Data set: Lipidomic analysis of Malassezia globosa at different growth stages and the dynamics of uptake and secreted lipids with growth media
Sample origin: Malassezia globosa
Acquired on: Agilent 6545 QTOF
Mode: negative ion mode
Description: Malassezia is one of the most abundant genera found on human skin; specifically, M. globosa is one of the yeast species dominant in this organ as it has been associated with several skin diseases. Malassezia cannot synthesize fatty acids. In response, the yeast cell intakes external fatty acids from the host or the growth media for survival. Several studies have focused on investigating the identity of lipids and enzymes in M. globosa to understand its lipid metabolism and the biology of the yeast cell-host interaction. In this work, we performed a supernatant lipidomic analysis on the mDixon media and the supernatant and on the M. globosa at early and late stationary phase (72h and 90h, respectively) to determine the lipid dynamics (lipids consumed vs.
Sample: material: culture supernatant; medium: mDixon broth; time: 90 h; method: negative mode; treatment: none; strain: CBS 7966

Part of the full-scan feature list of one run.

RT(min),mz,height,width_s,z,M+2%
9.44,129.021,2.0e3,7,-,-
9.44,172.830,1.5e3,5,-,-
9.46,246.026,1.8e3,9,-,-
9.46,190.019,1.5e3,3,-,-
9.47,176.020,1.0e3,4,-,-
9.48,134.894,9.9e2,2,-,-
9.49,489.316,1.1e3,7,-,-
9.50,189.022,1.2e3,2,-,-
9.51,262.038,9.7e2,7,-,-
9.51,147.009,2.0e3,33,-,-
9.53,207.010,1.2e3,5,-,-
9.54,112.007,1.5e3,2,-,-
9.56,116.026,9.7e2,2,-,-
9.56,230.014,9.6e2,10,-,-
9.56,191.016,1.4e3,7,-,-
9.56,156.014,1.4e3,9,-,-
9.57,451.294,1.1e3,7,-,-
9.58,485.317,9.4e2,4,-,-
9.59,489.312,1.2e3,3,-,-
9.62,255.234,1.2e3,10,-,-
9.67,149.005,1.2e3,2,-,-
9.67,239.060,1.0e3,8,-,-
9.68,805.986,9.6e2,6,-,-
9.68,231.012,9.4e2,4,-,-
9.70,143.901,1.5e3,5,-,-
9.70,173.011,1.0e3,3,-,-
9.73,712.554,2.5e3,4,1,-
9.74,202.998,9.5e2,6,-,-
9.75,116.025,1.1e3,5,-,-
9.81,149.004,1.1e3,11,-,-
9.81,281.249,9.7e2,3,-,-
9.82,159.023,1.1e3,5,-,-
9.83,248.025,2.5e3,2,-,-
9.83,133.010,2.0e3,7,-,-
9.88,235.023,1.0e3,11,-,-
9.90,160.010,1.1e3,4,-,-
9.91,177.017,1.3e3,1,-,-
9.92,246.028,1.1e3,2,-,-
9.94,248.959,9.6e2,2,-,-
9.94,107.025,1.0e3,6,-,-
